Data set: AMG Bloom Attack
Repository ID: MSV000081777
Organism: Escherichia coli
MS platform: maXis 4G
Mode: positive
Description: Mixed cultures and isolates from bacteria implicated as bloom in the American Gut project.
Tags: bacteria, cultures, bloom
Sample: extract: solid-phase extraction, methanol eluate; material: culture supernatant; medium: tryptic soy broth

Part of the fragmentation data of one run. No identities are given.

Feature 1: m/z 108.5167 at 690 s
strong (>30%): 87.002 95.010 96.008
medium (5-30%): 82.996 97.009 104.019

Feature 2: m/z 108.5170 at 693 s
strong (>30%): 87.003 96.008
medium (5-30%): 77.998 85.008 86.008 88.006 97.007 98.014

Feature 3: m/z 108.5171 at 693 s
strong (>30%): 87.001 96.007
medium (5-30%): 77.998 87.091 96.071 97.011 105.013

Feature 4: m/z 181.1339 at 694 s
strong (>30%): 153.137 164.068 181.130
medium (5-30%): 84.080 90.949 108.044 121.072 127.131 139.101 140.064 159.967 162.000 165.073 177.977

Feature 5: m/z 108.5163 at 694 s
strong (>30%): 87.003 96.009
medium (5-30%): 77.996 86.009 90.946 95.010 97.006 98.008
weak (<5%): 94.017

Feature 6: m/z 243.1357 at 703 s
strong (>30%): 243.137
medium (5-30%): 107.966 109.068 113.103 120.084 148.076 154.068 156.060 169.085 182.107 213.960 225.127 225.156 226.171

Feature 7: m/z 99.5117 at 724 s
strong (>30%): 88.004 97.010
medium (5-30%): 84.942 87.004 96.009 98.007
weak (<5%): 90.947

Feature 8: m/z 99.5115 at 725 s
strong (>30%): 88.004 97.008 98.010
medium (5-30%): 88.995 97.121

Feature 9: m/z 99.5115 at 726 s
strong (>30%): 88.003 97.008 98.006
medium (5-30%): 87.004 88.999

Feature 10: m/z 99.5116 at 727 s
strong (>30%): 97.008
medium (5-30%): 87.001 88.003 89.001 90.947 96.009 98.009

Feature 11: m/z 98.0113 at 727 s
strong (>30%): 78.998 88.005 91.946 98.011
medium (5-30%): 92.946

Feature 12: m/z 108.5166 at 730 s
strong (>30%): 87.003 96.008
medium (5-30%): 81.032 86.006 90.944 95.010 96.984 98.008 105.014

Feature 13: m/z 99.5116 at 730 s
strong (>30%): 88.000 97.010
medium (5-30%): 87.002 95.996 96.008

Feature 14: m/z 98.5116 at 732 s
strong (>30%): 87.003 96.009 97.009
medium (5-30%): 88.012
weak (<5%): 95.010

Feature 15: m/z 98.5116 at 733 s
strong (>30%): 87.003 96.009
medium (5-30%): 86.005 88.002 88.022 89.001 90.950 95.011 97.008

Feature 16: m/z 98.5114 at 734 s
strong (>30%): 87.003 96.008
medium (5-30%): 88.002 88.023 90.946 97.008

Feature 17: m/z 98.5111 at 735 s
strong (>30%): 87.004 96.008
medium (5-30%): 77.995 97.006
weak (<5%): 79.019 86.005 90.947

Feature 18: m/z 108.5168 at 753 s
strong (>30%): 87.003 96.008
medium (5-30%): 90.948 95.972 96.103 97.043 98.015 99.948 106.016

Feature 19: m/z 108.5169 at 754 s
strong (>30%): 87.003 96.010
medium (5-30%): 88.005 94.000 94.021 100.946 105.014
weak (<5%): 90.900 100.036

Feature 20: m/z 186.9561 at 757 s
strong (>30%): 85.026 98.057 119.947 135.079 139.119 140.046 143.061 152.063 167.020 173.078 177.028 181.950 181.985
medium (5-30%): 101.983

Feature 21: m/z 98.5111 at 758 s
strong (>30%): 87.004 96.009
medium (5-30%): 86.007
weak (<5%): 90.002 95.919

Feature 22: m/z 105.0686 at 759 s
strong (>30%): 105.069
medium (5-30%): 77.039 79.050 90.944

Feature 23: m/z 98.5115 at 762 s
strong (>30%): 87.003 96.010
medium (5-30%): 77.996 88.019 97.009

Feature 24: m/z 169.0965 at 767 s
strong (>30%): 169.097
medium (5-30%): 75.018 88.948 95.060 97.006 98.066 109.073 123.062 124.042 129.985 139.979 145.055 146.029 148.019

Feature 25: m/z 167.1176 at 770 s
strong (>30%): 84.958 167.119
medium (5-30%): 85.966 102.967 120.079 131.057 139.122 143.997 144.049 148.030 150.092 151.083 155.028 162.009
